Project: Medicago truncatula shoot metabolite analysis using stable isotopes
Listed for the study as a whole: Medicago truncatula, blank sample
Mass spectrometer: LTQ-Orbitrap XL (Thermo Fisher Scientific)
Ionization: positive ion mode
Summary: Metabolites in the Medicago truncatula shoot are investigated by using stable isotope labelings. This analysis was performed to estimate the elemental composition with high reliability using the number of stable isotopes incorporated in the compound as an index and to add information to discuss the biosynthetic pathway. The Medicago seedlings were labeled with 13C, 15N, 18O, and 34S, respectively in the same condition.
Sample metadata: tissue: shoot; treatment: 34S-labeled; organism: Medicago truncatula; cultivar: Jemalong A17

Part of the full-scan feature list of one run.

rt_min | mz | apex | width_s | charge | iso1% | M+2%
23.37 | 769.198 | 2.6e5 | 7 | 1 | 40 | -
23.37 | 377.181 | 2.1e5 | 10 | 1 | 21 | -
23.37 | 493.135 | 1.8e5 | 7 | 1 | 25 | -
23.37 | 417.173 | 1.6e5 | 10 | - | - | -
23.37 | 173.030 | 1.3e5 | 254 | - | - | -
23.40 | 236.063 | 2.8e5 | 11 | 2 | 25 | -
23.40 | 379.139 | 1.9e5 | 9 | 1 | 19 | -
23.40 | 475.218 | 1.5e5 | 25 | 1 | 24 | -
23.40 | 559.182 | 1.1e5 | 9 | 1 | 34 | -
23.40 | 629.185 | 1.0e5 | 9 | - | - | -
23.43 | 455.153 | 5.9e5 | 11 | 1 | 20 | -
23.43 | 209.154 | 5.6e5 | 9 | 1 | 14 | -
23.43 | 753.167 | 5.4e5 | 9 | 1 | 38 | 10
23.43 | 437.222 | 4.6e5 | 9 | - | - | -
23.43 | 416.265 | 2.0e5 | 9 | 1 | 17 | -
23.43 | 430.244 | 1.6e5 | 9 | - | - | -
23.43 | 639.229 | 1.3e5 | 9 | 1 | 35 | -
23.43 | 225.594 | 1.2e5 | 9 | - | - | -
23.43 | 471.118 | 1.0e5 | 11 | - | - | -
23.43 | 656.256 | 1.0e5 | 9 | - | - | -
23.43 | 401.181 | 1.0e5 | 31 | 1 | 23 | -
23.43 | 726.319 | 1.0e5 | 9 | 1 | 28 | -
23.46 | 361.140 | 4.9e5 | 10 | 1 | 20 | -
23.46 | 393.189 | 4.2e5 | 9 | 1 | 20 | -
23.46 | 689.280 | 2.3e5 | 8 | 1 | 34 | 21
23.46 | 682.262 | 1.5e5 | 10 | 1 | 31 | -
23.46 | 153.128 | 1.5e5 | 17 | - | - | -
23.46 | 191.143 | 1.4e5 | 9 | - | - | -
23.46 | 397.150 | 1.3e5 | 11 | 1 | 20 | -
23.46 | 378.166 | 1.0e5 | 10 | - | - | -
23.46 | 723.335 | 9.9e4 | 10 | 1 | 48 | -
23.49 | 327.132 | 3.9e5 | 10 | 1 | 15 | -
23.49 | 631.275 | 2.2e5 | 8 | - | - | -
23.49 | 555.265 | 1.4e5 | 10 | - | - | -
23.49 | 192.565 | 1.2e5 | 11 | - | - | -
23.49 | 572.292 | 1.2e5 | 10 | - | - | -
23.49 | 350.208 | 1.0e5 | 10 | - | - | -
23.49 | 287.139 | 1.0e5 | 8 | - | - | -
23.53 | 627.312 | 5.2e5 | 8 | 2 | 64 | -
23.53 | 609.219 | 3.1e5 | 8 | 1 | 32 | -
23.53 | 543.315 | 2.1e5 | 10 | - | - | -
23.53 | 483.281 | 2.0e5 | 8 | - | - | -
23.53 | 1253.618 | 1.9e5 | 8 | 1 | 69 | -
23.53 | 626.245 | 1.2e5 | 8 | - | - | -
23.53 | 385.197 | 1.1e5 | 10 | - | - | -
23.56 | 365.171 | 6.2e5 | 10 | 1 | 19 | -
23.56 | 521.333 | 2.5e5 | 10 | - | - | -
23.56 | 391.197 | 1.4e5 | 19 | 1 | 16 | -
23.56 | 410.229 | 1.3e5 | 10 | - | - | -
23.56 | 387.153 | 1.2e5 | 10 | - | - | -
23.56 | 343.127 | 1.1e5 | 10 | - | - | -
23.59 | 367.124 | 5.3e5 | 10 | 2 | 35 | -
23.59 | 717.275 | 3.7e5 | 10 | 1 | 35 | -
23.59 | 716.303 | 3.6e5 | 10 | 1 | 36 | -
23.59 | 348.150 | 2.7e5 | 10 | 2 | 40 | -
23.59 | 603.172 | 1.9e5 | 10 | 1 | 44 | -
23.59 | 409.207 | 1.9e5 | 25 | - | - | -
23.59 | 711.288 | 1.8e5 | 10 | 1 | 40 | -
23.59 | 663.267 | 1.8e5 | 12 | 1 | 37 | -
23.59 | 426.234 | 1.3e5 | 14 | 1 | 14 | -
23.63 | 229.073 | 6.7e5 | 10 | 2 | 21 | -
23.63 | 231.050 | 4.3e5 | 10 | 1 | 8 | -
23.63 | 517.317 | 2.8e5 | 10 | 1 | 34 | -
23.63 | 135.117 | 2.5e5 | 10 | - | - | -
23.63 | 374.218 | 2.5e5 | 8 | 1 | 24 | -
23.63 | 679.370 | 2.3e5 | 10 | 1 | 40 | -
23.63 | 961.226 | 2.1e5 | 10 | - | - | -
23.63 | 457.139 | 2.0e5 | 10 | 1 | 13 | -
23.63 | 383.171 | 1.7e5 | 10 | - | - | -
23.63 | 127.039 | 1.7e5 | 10 | - | - | -
23.63 | 105.018 | 1.6e5 | 10 | - | - | -
23.63 | 365.160 | 1.2e5 | 10 | - | - | -
23.63 | 854.403 | 1.2e5 | 8 | - | - | -
23.63 | 703.282 | 1.2e5 | 8 | - | - | -
23.63 | 720.308 | 1.1e5 | 8 | - | - | -
23.63 | 354.176 | 9.9e4 | 8 | - | - | -
23.66 | 236.063 | 2.1e5 | 10 | - | - | -
23.66 | 696.396 | 1.9e5 | 10 | - | - | -
23.66 | 434.173 | 1.4e5 | 16 | - | - | -
23.66 | 379.139 | 1.2e5 | 10 | - | - | -
23.66 | 167.107 | 1.0e5 | 13 | - | - | -
23.69 | 559.143 | 4.3e5 | 8 | 1 | 25 | -
23.69 | 501.140 | 3.2e5 | 8 | 1 | 21 | -
23.69 | 388.161 | 2.8e5 | 10 | 1 | 22 | -
23.69 | 313.107 | 2.3e5 | 8 | 1 | 19 | -
23.69 | 288.058 | 1.5e5 | 8 | - | - | -
23.69 | 355.118 | 1.3e5 | 10 | - | - | -
23.69 | 607.333 | 1.3e5 | 8 | - | - | -
23.69 | 975.481 | 1.0e5 | 10 | 1 | 65 | -
23.69 | 431.155 | 9.7e4 | 16 | - | - | -
23.72 | 105.091 | 4.0e5 | 10 | - | - | -
23.72 | 345.189 | 3.8e5 | 10 | 1 | 15 | -
23.72 | 542.214 | 3.6e5 | 10 | 1 | 28 | -
23.72 | 315.134 | 2.3e5 | 8 | 1 | 16 | -
23.72 | 181.081 | 1.7e5 | 10 | - | - | -
23.72 | 393.116 | 1.3e5 | 10 | - | - | -
23.75 | 185.539 | 6.8e5 | 10 | 2 | 20 | -
23.75 | 308.124 | 4.5e5 | 10 | 1 | 17 | -
23.75 | 273.087 | 3.6e5 | 10 | 1 | 13 | -
23.75 | 161.154 | 3.4e5 | 10 | - | - | -
